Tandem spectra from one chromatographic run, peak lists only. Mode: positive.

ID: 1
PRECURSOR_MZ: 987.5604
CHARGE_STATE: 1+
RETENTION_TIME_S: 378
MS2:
184.0739,100
987.5695,85
954.5502,25
86.0970,21
91.9304,11
125.0002,7
227.1205,4
167.1487,4

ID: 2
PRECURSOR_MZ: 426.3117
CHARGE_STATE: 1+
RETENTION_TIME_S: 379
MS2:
390.3349,100
426.3113,32
391.3383,21
88.1139,17
376.3189,8
89.1172,5
59.0621,4

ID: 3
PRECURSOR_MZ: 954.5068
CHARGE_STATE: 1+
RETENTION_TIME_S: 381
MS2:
184.0738,100
86.0971,23
954.5087,16
125.0002,13
91.9296,10

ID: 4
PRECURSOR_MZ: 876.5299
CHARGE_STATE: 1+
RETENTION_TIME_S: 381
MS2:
184.0739,100
86.0971,22
876.5240,13
91.9281,12
125.0000,10
91.9343,9
185.0781,4
215.1947,3
541.6019,3
447.0683,3

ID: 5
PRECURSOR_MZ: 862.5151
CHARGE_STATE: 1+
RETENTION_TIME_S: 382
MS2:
184.0737,100
86.0972,18
862.5142,12
125.0002,9
60.0817,3

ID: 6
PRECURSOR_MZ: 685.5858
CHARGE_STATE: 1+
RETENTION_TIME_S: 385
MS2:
59.0613,100
91.0581,26
73.0476,16
430.0902,13
225.0429,8
431.0870,8
359.0280,8
360.0291,8
167.0561,8
429.0896,7
285.0096,6
239.0950,5
355.0706,5
356.0696,5
210.1852,5
91.9315,4
149.0454,4
299.0618,4
361.0262,4
226.0436,4

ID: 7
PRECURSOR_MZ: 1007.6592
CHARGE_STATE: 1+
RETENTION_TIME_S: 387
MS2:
184.0738,100
86.0971,23
91.9294,17
823.7852,7
978.4788,6
380.9382,6
503.4727,6
124.9999,6
211.0249,5

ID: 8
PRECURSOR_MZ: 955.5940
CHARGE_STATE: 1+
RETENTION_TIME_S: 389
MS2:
955.5944,100
184.0738,74
86.0972,15
125.0003,11
219.1749,11
369.2052,8
677.4026,8
91.9338,5
301.1803,4
185.0781,4
703.4274,4
443.2390,3
91.9276,3

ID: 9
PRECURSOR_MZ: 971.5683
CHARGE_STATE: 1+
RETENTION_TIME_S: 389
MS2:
184.0738,100
971.5650,74
86.0972,24
125.0003,14
185.0773,9

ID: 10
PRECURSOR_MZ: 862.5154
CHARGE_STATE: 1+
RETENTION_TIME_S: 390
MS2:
184.0738,100
86.0972,17
862.5138,14
125.0003,9
185.0775,4
60.0816,3

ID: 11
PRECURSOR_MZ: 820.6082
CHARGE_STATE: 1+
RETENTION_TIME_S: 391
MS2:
184.0738,100
86.0972,20
125.0002,10
802.6005,9
91.9317,7
784.5837,5
60.0817,4
59.0612,4
185.0784,4

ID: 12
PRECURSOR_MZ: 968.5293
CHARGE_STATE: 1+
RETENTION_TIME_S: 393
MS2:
184.0738,100
86.0972,22
968.5333,14
125.0002,11
91.9305,4
185.0771,3
71.0739,3

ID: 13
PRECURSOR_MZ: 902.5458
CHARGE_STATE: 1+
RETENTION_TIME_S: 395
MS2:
184.0738,100
86.0972,20
125.0002,11
902.5462,7
91.9328,4
185.0771,3

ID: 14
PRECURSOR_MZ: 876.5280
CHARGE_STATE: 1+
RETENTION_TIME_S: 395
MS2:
184.0737,100
86.0972,19
876.5275,11
125.0002,8
259.1694,5

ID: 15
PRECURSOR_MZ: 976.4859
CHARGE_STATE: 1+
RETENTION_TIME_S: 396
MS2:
184.0737,100
86.0972,29
976.4806,23
125.0003,14
685.5020,8
185.0766,7
683.4874,6
917.4097,4
91.9334,4
71.0738,4
146.9820,4

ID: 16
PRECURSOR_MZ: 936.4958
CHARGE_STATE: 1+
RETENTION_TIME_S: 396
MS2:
184.0738,100
86.0971,22
936.4915,16
125.0002,12
185.0772,5

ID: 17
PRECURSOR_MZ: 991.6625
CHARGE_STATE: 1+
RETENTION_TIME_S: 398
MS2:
184.0737,100
86.0972,29
699.5172,17
125.0000,11
146.9822,7
700.5240,6
954.5527,5
185.0779,4
91.9332,4
71.0738,3

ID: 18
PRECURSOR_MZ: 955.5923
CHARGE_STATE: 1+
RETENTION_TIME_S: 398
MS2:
955.5939,100
184.0738,73
86.0972,13
125.0001,9
219.1747,8
369.2046,6
677.4049,6
185.0773,4
301.1782,4
703.4160,3
443.2397,2
259.1697,2

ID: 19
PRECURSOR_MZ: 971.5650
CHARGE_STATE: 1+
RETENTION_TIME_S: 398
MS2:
184.0738,100
971.5609,26
86.0972,20
125.0003,12
185.0773,7

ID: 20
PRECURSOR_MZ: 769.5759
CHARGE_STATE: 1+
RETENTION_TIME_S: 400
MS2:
769.5753,100
329.2433,23
429.2769,16
463.3208,9
91.9328,4
503.3154,3
184.0748,3
330.2480,3
428.2810,2
430.2829,2
163.0160,1
86.0973,1
485.3007,1
329.2798,1
341.3062,1
357.2107,1
696.5045,1
343.2617,1
464.3266,1
584.8846,1
675.4446,1

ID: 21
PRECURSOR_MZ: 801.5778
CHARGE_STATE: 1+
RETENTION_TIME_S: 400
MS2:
341.2368,100
443.2686,45
323.2256,29
359.2474,29
342.2403,11
415.2740,8
397.2632,8
444.2724,6
755.5723,5
663.5250,5
681.5381,4
360.2495,4
131.0018,3

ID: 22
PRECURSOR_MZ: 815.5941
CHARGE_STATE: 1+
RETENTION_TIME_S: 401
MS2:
341.2367,100
457.2844,56
359.2472,32
323.2252,26
342.2401,12
458.2874,8
415.2741,7
397.2632,6
184.0736,5
631.4905,4
632.4971,4
360.2509,3

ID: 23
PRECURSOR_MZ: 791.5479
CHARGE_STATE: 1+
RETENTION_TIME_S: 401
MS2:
341.2368,100
359.2473,29
323.2257,27
184.0737,21
415.2737,14
342.2400,12
755.5717,9
397.2631,8
433.2393,8
663.5242,7
681.5345,7
756.5710,4
360.2508,4
86.0972,3
324.2302,3
791.5512,3

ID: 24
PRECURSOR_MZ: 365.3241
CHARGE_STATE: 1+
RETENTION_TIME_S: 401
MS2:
365.3242,100
99.0635,12
81.0529,3
291.2874,1
347.3135,1
63.0425,1
91.9289,1
62.9826,1

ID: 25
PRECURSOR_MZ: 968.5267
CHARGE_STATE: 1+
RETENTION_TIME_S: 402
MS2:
184.0737,100
86.0972,21
968.5303,15
125.0003,12
185.0774,5

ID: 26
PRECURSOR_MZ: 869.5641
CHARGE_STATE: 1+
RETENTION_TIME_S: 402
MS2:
341.2367,100
511.2562,55
359.2472,28
323.2249,25
397.2629,24
184.0737,14
342.2404,13
512.2601,9
415.2729,7
398.2654,5
86.0971,5
91.9292,3
324.2291,3
360.2503,3

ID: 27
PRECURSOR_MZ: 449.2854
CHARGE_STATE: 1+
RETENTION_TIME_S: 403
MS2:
381.2980,100
90.9773,77
149.0235,22
382.3010,17
59.0613,14
150.0269,12
91.9296,5
71.0865,4
85.1018,3
57.0707,3
403.2788,3
167.0340,3

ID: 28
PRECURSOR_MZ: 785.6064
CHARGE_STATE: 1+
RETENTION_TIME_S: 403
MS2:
161.0298,100
399.2964,48
427.2896,34
361.2807,31
184.0738,22
665.5570,14
133.0350,12
739.5937,10
400.2991,9
427.7624,8
343.2699,8
162.0309,8
428.2980,8
341.2383,7
86.0972,7
362.2828,6
228.9449,6
426.7638,5
143.0194,5
666.5549,5
341.3054,5
740.5939,4
95.0862,4
57.0707,4
421.1696,4
71.0864,3

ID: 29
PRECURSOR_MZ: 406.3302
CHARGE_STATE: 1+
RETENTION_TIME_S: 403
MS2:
365.3242,100
366.3276,17
99.0634,12
406.3288,9
364.3224,3

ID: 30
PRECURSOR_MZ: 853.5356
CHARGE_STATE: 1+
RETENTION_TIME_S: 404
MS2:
495.2308,100
341.2366,35
246.9797,29
228.9691,28
184.0736,24
496.2336,17
359.2472,11
149.0124,11
323.2268,9
131.0018,9
399.2957,6
86.0970,6
361.2800,6
135.0307,5
342.2395,5
853.5369,5
153.0413,4
341.3027,3

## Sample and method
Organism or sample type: Homo sapiens
MS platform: Q-Exactive
Preparation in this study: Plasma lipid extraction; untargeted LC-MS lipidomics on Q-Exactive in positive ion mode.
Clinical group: early-stage lung cancer
Material: plasma
Method: positive mode LC-MS, Q-Exactive
Study: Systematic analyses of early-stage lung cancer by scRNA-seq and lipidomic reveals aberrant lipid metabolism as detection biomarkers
